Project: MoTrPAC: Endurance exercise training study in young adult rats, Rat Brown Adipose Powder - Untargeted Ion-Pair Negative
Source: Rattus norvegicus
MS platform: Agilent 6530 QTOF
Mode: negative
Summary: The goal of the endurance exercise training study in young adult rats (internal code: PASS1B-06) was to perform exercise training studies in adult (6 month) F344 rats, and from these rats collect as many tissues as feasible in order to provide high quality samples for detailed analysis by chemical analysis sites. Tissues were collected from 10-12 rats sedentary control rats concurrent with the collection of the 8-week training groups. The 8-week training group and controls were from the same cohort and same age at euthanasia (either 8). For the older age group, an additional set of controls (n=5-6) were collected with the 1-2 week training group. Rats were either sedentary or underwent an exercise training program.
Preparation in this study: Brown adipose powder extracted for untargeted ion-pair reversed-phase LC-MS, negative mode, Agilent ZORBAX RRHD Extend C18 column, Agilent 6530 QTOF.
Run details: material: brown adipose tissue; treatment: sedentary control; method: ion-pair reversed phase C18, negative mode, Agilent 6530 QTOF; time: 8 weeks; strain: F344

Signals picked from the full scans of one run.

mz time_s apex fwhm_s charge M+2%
1119.003 405 4.9e3 7 1 -
1194.996 405 4.6e3 6 - -
380.976 405 4.2e3 7 - -
822.973 405 4.1e3 6 - -
625.030 405 3.9e3 6 - -
1001.000 405 3.5e3 6 - -
994.985 405 3.4e3 5 - -
938.963 405 3.0e3 7 - -
469.902 405 2.9e3 4 - -
272.955 405 2.7e3 6 - -
797.045 405 2.4e3 5 - -
742.968 406 9.7e3 6 - -
1075.038 406 9.6e3 5 - -
828.989 406 9.3e3 7 1 11
1069.022 406 9.2e3 5 1 -
574.965 406 8.4e3 7 1 -
1108.978 406 7.1e3 5 1 59
250.973 406 6.9e3 5 - -
936.965 406 5.9e3 5 - -
914.982 406 5.8e3 4 - -
592.937 406 5.6e3 8 - -
470.902 406 5.5e3 6 - -
764.951 406 5.3e3 6 - -
464.927 406 5.2e3 9 - -
458.963 406 3.9e3 6 - -
468.902 406 3.9e3 5 - -
666.059 406 3.7e3 6 - -
1188.984 406 3.7e3 6 - -
467.902 406 3.4e3 6 - -
916.984 406 3.4e3 5 - -
636.941 406 2.8e3 9 - -
958.947 406 2.7e3 7 - -
838.073 406 2.6e3 4 - -
472.905 406 2.2e3 5 - -
298.887 406 2.2e3 7 - -
1106.976 406 2.1e3 4 - -
766.948 406 2.1e3 7 - -
268.937 406 2.1e3 8 - -
940.973 407 6.8e3 8 1 -
341.004 407 5.3e3 6 - -
560.002 407 3.6e3 8 - -
178.885 407 2.9e3 10 - -
570.283 407 2.8e3 7 - -
594.936 407 2.5e3 11 - -
752.995 408 6.9e3 9 1 -
504.987 408 3.6e3 6 - -
373.024 409 9.8e3 7 - -
506.997 409 9.4e3 6 - -
502.988 409 7.6e3 6 - -
332.970 409 7.3e3 6 - -
679.010 409 4.6e3 6 - -
524.970 409 4.5e3 6 - -
700.991 409 2.7e3 5 - -
354.954 409 2.3e3 9 - -
534.999 409 2.3e3 8 - -
263.008 410 1.0e4 5 - -
379.040 410 9.6e3 6 1 -
395.005 410 9.5e3 7 1 -
439.030 410 8.2e3 6 - -
543.078 410 8.0e3 5 - -
457.003 410 7.5e3 5 - -
435.022 410 7.4e3 5 - -
367.055 410 7.4e3 5 - -
319.018 410 5.8e3 5 - -
513.015 410 5.7e3 6 - -
611.044 410 5.6e3 4 - -
313.004 410 4.6e3 6 - -
499.053 410 4.6e3 5 - -
265.003 410 4.2e3 5 - -
410.982 410 3.3e3 5 - -
633.024 410 3.2e3 4 - -
528.983 410 2.7e3 8 - -
455.027 410 2.7e3 6 - -
436.955 410 2.4e3 12 - -
604.973 410 2.3e3 4 - -
305.056 411 1.0e4 5 - -
261.030 411 1.0e4 6 - -
445.048 411 7.6e3 5 - -
349.082 411 7.6e3 4 - -
431.084 411 6.7e3 4 - -
387.059 411 6.5e3 5 - -
185.043 411 6.4e3 7 - -
218.982 411 5.7e3 7 - -
477.008 411 5.3e3 5 - -
401.022 411 5.2e3 7 - -
565.058 411 5.1e3 5 - -
389.037 411 4.9e3 4 - -
521.033 411 4.3e3 5 - -
352.957 411 4.3e3 5 - -
583.032 411 4.2e3 4 - -
416.994 411 3.9e3 6 - -
300.986 411 3.8e3 8 - -
311.074 411 3.8e3 4 - -
382.988 411 3.7e3 7 - -
458.999 411 2.9e3 6 - -
393.075 411 2.8e3 6 - -
603.035 411 2.1e3 5 - -
425.034 412 5.3e3 8 - -
426.078 412 3.6e3 7 - -
318.077 412 2.6e3 7 - -
220.979 412 2.6e3 5 - -
427.015 412 2.5e3 6 - -
180.843 413 8.2e3 5 - -
189.041 413 6.9e3 7 - -
478.092 413 6.3e3 6 - -
115.921 413 5.7e3 20 - -
346.057 413 5.3e3 5 - -
100.934 413 5.0e3 20 - -
494.044 413 4.8e3 7 - -
595.043 413 4.1e3 5 - -
132.924 414 9.1e3 19 - -
178.845 414 7.9e3 5 - -
500.073 414 5.1e3 6 - -
404.044 414 4.8e3 5 - -
385.024 414 3.8e3 14 - -
99.926 414 3.3e3 19 - -
486.041 414 3.2e3 4 - -
522.054 414 2.4e3 5 - -
596.986 414 2.1e3 20 - -
328.059 415 9.5e3 6 1 -
382.051 415 6.7e3 7 - -
301.968 415 4.0e3 9 - -
163.897 415 2.8e3 5 - -
399.980 415 2.7e3 16 - -
406.006 415 2.5e3 6 - -
141.915 415 2.5e3 4 - -
847.066 415 2.3e3 7 - -
191.020 416 5.2e3 6 - -
255.984 416 3.9e3 15 - -
360.013 416 3.7e3 6 - -
265.943 416 2.7e3 4 - -
426.029 416 2.5e3 9 - -
514.983 417 4.5e3 22 - -
198.919 417 3.2e3 13 - -
250.995 417 2.6e3 7 - -
440.968 418 3.3e3 5 - -
482.987 418 2.9e3 7 - -
353.953 418 2.3e3 17 - -
304.981 418 2.3e3 7 - -
569.207 418 2.2e3 5 - -
288.120 419 4.8e3 6 - -
542.978 419 2.2e3 14 - -
1062.019 420 7.5e3 4 - -
966.001 420 6.3e3 3 - -
372.960 420 5.5e3 8 - -
110.986 420 3.5e3 7 - -
454.961 420 3.2e3 14 - -
117.929 420 2.6e3 18 - -
378.977 420 2.2e3 11 - -
290.959 421 5.4e3 8 - -
392.965 421 4.3e3 19 - -
296.973 421 3.7e3 9 - -
446.097 421 2.5e3 7 - -
276.942 422 6.3e3 15 - -
438.990 422 3.2e3 13 - -
134.895 422 3.0e3 14 - -
423.998 422 2.5e3 13 - -
242.966 422 2.5e3 13 - -
236.947 422 2.1e3 18 - -
474.967 423 4.7e3 17 - -
219.978 423 4.5e3 15 - -
282.958 423 4.1e3 16 - -
598.956 423 2.7e3 17 1 -
364.960 423 2.7e3 14 - -
258.991 423 2.4e3 12 - -
350.109 423 2.4e3 5 - -
558.938 423 2.1e3 8 - -
480.985 424 7.1e3 15 1 -
358.947 424 5.2e3 14 - -
400.978 424 4.1e3 16 - -
368.154 424 2.6e3 15 - -
518.948 424 2.5e3 8 - -
313.990 424 2.3e3 8 - -
316.979 425 5.6e3 20 - -
347.012 425 3.4e3 9 - -
469.029 425 3.0e3 15 - -
501.960 425 2.7e3 10 - -
301.977 425 2.6e3 9 - -
311.014 425 2.5e3 12 - -
383.984 425 2.5e3 14 - -
425.973 425 2.5e3 13 - -
476.961 425 2.4e3 17 - -
622.975 425 2.2e3 16 - -
458.922 425 2.1e3 14 - -
576.927 425 2.1e3 13 - -
340.995 426 1.1e4 14 1 -
387.025 426 6.4e3 15 - -
305.023 426 6.3e3 16 - -
456.994 426 3.8e3 15 - -
318.972 426 2.9e3 13 - -
343.971 426 2.2e3 14 - -
429.016 426 2.1e3 13 - -
446.960 426 2.1e3 8 - -
505.001 427 9.6e3 11 1 -
398.981 427 7.8e3 17 - -
498.983 427 7.6e3 13 1 -
463.011 427 7.5e3 16 1 -
416.981 427 5.0e3 17 - -
587.003 427 4.7e3 9 - -
143.992 427 4.3e3 14 - -
